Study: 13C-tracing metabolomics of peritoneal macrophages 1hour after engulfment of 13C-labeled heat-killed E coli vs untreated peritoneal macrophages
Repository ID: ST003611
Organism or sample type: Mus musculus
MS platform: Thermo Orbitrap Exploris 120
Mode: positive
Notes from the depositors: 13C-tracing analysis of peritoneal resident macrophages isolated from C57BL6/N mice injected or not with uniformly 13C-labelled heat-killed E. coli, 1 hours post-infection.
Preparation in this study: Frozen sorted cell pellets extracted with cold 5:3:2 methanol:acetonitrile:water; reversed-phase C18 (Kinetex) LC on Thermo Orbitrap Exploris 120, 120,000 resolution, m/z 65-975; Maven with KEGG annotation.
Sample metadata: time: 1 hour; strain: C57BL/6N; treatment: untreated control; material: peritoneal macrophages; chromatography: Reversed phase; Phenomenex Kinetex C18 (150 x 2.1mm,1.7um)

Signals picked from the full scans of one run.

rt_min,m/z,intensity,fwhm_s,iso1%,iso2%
1.85,397.183,6.9e4,8,-,-
1.85,357.152,6.5e4,2,-,-
1.85,165.091,6.2e4,5,-,-
1.86,441.246,7.9e5,3,22,-
1.86,339.141,4.5e5,2,20,-
1.86,98.014,3.9e5,30,-,-
1.86,269.136,3.2e5,2,-,-
1.86,271.115,1.6e5,4,-,-
1.86,218.121,1.4e5,1,-,-
1.86,334.186,9.4e4,2,-,-
1.86,216.159,7.7e4,1,-,-
1.86,405.285,7.7e4,1,-,-
1.86,87.004,7.6e4,6,-,-
1.86,293.136,7.1e4,6,-,-
1.86,245.138,6.4e4,1,-,-
1.86,343.173,6.2e4,5,-,-
1.86,94.045,9.1e5,13,-,-
1.86,122.547,2.7e5,11,-,-
1.86,401.253,1.4e5,4,-,-
1.86,198.149,1.1e5,1,-,-
1.86,251.125,1.0e5,7,-,-
1.86,112.520,9.0e4,5,-,-
1.86,337.162,8.5e4,4,-,-
1.86,155.993,7.3e4,5,-,-
1.86,309.167,6.0e4,4,-,-
1.87,246.243,1.0e6,2,15,-
1.87,239.162,3.5e5,2,13,-
1.87,445.277,2.3e5,2,-,-
1.87,114.074,2.0e5,8,-,-
1.87,187.133,1.2e5,2,-,-
1.87,423.295,9.7e4,2,-,-
1.87,310.162,9.6e4,5,-,-
1.87,267.156,9.6e4,4,-,-
1.87,128.107,9.0e4,4,-,-
1.87,211.133,8.7e4,12,-,-
1.87,265.141,5.9e4,5,-,-
1.87,291.196,1.6e5,2,-,-
1.87,309.206,1.2e5,2,-,-
1.87,279.120,1.1e5,3,-,-
1.87,202.217,1.0e5,1,-,-
1.87,283.188,9.8e4,5,-,-
1.87,358.259,6.9e4,1,-,-
1.87,207.099,5.7e4,5,-,-
1.88,199.169,7.1e5,2,11,-
1.88,345.227,5.0e5,3,19,-
1.88,167.055,1.3e5,1,-,-
1.88,149.045,9.2e4,1,-,-
1.88,110.023,8.9e4,4,-,-
1.88,100.011,1.1e5,44,-,-
1.88,143.107,8.0e4,10,-,-
1.88,274.165,6.5e4,2,-,-
1.88,314.233,5.7e4,1,-,-
1.88,524.371,1.3e6,7,28,6
1.88,141.959,6.2e5,13,-,-
1.88,404.236,3.0e5,90,-,-
1.88,88.509,1.8e5,9,-,-
1.88,140.068,1.0e5,6,-,-
1.88,180.990,8.8e4,6,-,-
1.88,111.969,8.7e4,11,-,-
1.88,279.156,8.6e4,7,-,-
1.88,285.066,8.2e4,1,-,-
1.88,221.190,7.4e4,2,-,-
1.88,167.999,5.9e4,11,-,-
1.89,113.964,1.3e6,15,3,-
1.89,163.133,5.8e5,2,9,-
1.89,331.209,3.8e5,2,-,-
1.89,99.014,3.8e5,11,-,-
1.89,309.227,2.9e5,2,-,-
1.89,526.293,2.6e5,2,32,-
1.89,546.354,1.9e5,5,28,-
1.89,524.298,1.7e5,6,30,-
1.89,110.519,1.4e5,11,-,-
1.89,107.071,1.3e5,2,-,-
1.89,172.206,1.1e5,1,-,-
1.89,167.107,1.1e5,8,-,-
1.89,387.199,6.7e4,2,-,-
1.89,225.149,6.0e4,9,-,-
1.89,383.168,5.8e4,3,-,-
1.89,131.974,2.9e5,13,-,-
1.89,360.274,1.9e5,2,-,-
1.89,481.312,8.4e4,7,-,-
1.89,253.216,6.3e4,8,-,-
1.89,327.141,6.1e4,7,-,-
1.89,243.196,5.9e4,5,-,-
1.90,110.522,8.1e5,16,-,-
1.90,229.141,1.8e5,4,-,-
1.90,212.165,1.8e5,2,-,-
1.90,383.204,1.6e5,8,-,-
1.90,339.284,1.4e5,1,-,-
1.90,230.175,1.3e5,1,-,-
1.90,331.248,1.2e5,2,-,-
1.90,207.159,1.1e5,2,-,-
1.90,371.264,1.0e5,7,-,-
1.90,413.266,1.0e5,8,-,-
1.90,227.128,8.8e4,5,-,-
1.90,315.264,8.4e4,1,-,-
1.90,269.139,8.3e4,7,-,-
1.90,249.110,5.9e4,6,-,-
1.90,367.209,1.1e6,2,16,-
1.90,371.240,1.9e5,3,24,-
1.90,316.248,1.4e5,1,-,-
1.90,411.304,1.1e5,6,-,-
1.90,365.193,1.1e5,13,-,-
1.90,152.995,1.0e5,13,-,-
1.90,181.988,8.9e4,16,-,-
1.90,329.194,7.3e4,1,-,-
1.90,514.350,5.9e4,3,-,-
1.91,327.217,4.5e5,2,17,-
1.91,97.515,3.4e5,14,-,-
1.91,349.258,2.2e5,2,-,-
1.91,118.528,2.2e5,14,-,-
1.91,526.314,1.3e5,13,-,-
1.91,313.237,1.3e5,2,-,-
1.91,223.130,1.2e5,2,-,-
1.91,251.161,1.1e5,2,-,-
1.91,361.222,9.0e4,87,-,-
1.91,278.610,6.4e4,2,-,-
1.91,522.356,1.3e6,2,30,-
1.91,333.425,1.0e6,2,-,-
1.91,166.714,3.0e5,2,-,-
1.91,187.729,2.8e5,2,-,-
1.91,166.213,2.3e5,2,-,-
1.91,332.421,2.2e5,2,-,-
1.91,544.338,1.8e5,2,-,-
1.91,68.993,1.2e5,12,-,-
1.91,183.138,9.7e4,7,-,-
1.91,165.209,9.3e4,2,-,-
1.91,288.641,9.3e4,2,-,-
1.91,657.236,9.1e4,10,-,-
1.91,200.237,8.2e4,2,-,-
1.91,353.157,7.4e4,5,-,-
1.91,187.226,6.8e4,3,-,-
1.92,183.078,6.1e5,2,-,-
1.92,331.418,2.1e5,2,-,-
1.92,213.185,1.6e5,3,-,-
1.92,195.993,1.6e5,17,-,-
1.92,77.999,1.5e5,11,-,-
1.92,205.060,1.5e5,1,-,-
1.92,268.063,1.2e5,2,-,-
1.92,233.078,1.1e5,1,-,-
1.92,165.711,8.8e4,2,-,-
1.92,186.726,7.6e4,1,-,-
1.92,366.139,2.0e5,9,-,-
1.92,232.137,1.9e5,2,-,-
1.92,111.117,1.5e5,2,-,-
1.92,219.195,1.4e5,2,-,-
1.92,353.146,8.1e4,1,-,-
1.92,767.928,7.9e4,9,84,-
1.92,153.127,6.5e4,2,-,-
1.93,160.043,8.2e5,2,-,-
1.93,176.071,5.4e5,2,-,-
1.93,357.088,4.6e5,2,24,-
1.93,215.530,1.2e5,2,-,-
1.93,511.395,1.0e5,4,-,-
1.93,236.043,1.0e5,1,-,-
1.93,129.127,6.9e4,2,-,-
1.93,109.522,6.2e5,15,-,-
1.93,271.274,3.3e5,2,-,-
1.93,504.308,1.8e5,4,-,-
1.93,386.290,1.8e5,2,-,-
1.93,295.152,1.6e5,3,-,-
1.93,289.138,1.5e5,3,42,-
1.93,112.967,9.4e4,13,-,-
1.93,179.106,9.0e4,4,-,-
1.93,216.196,8.1e4,1,-,-
1.93,259.190,8.0e4,9,-,-
1.93,181.122,7.9e4,12,-,-
1.93,139.112,7.1e4,6,-,-
1.93,369.188,6.2e4,9,-,-
1.93,400.748,6.1e4,4,-,-
1.93,301.285,3.0e5,2,-,-
1.93,89.008,2.2e5,12,-,-
1.93,760.432,2.0e5,10,-,-
1.93,115.964,1.9e5,16,-,-
1.93,285.290,1.7e5,1,-,-
1.93,290.269,1.7e5,1,-,-
1.93,367.269,1.4e5,1,-,-
1.93,318.300,1.1e5,1,-,-
1.93,323.146,9.7e4,2,-,-
1.93,455.225,8.5e4,1,-,-
1.93,200.164,8.0e4,2,-,-
1.93,471.246,6.2e4,5,-,-
1.93,197.117,6.2e4,6,-,-
1.93,241.144,5.8e4,3,-,-
1.94,266.173,6.5e5,2,12,-
1.94,186.222,4.7e5,2,-,-
1.94,389.251,3.2e5,2,-,-
1.94,130.533,3.1e5,15,-,-
1.94,367.173,2.4e5,2,-,-
1.94,384.296,1.1e5,2,-,-
1.94,144.138,1.0e5,3,-,-
1.94,434.807,1.0e5,12,-,-
1.94,369.225,9.9e4,14,-,-
1.94,415.232,9.6e4,1,-,-
1.94,362.217,9.1e4,2,-,-
1.94,385.183,9.0e4,2,-,-
1.94,249.221,8.9e4,2,-,-
1.94,155.993,7.5e4,4,-,-
1.94,383.789,7.1e4,2,-,-
1.94,120.026,7.1e4,6,-,-
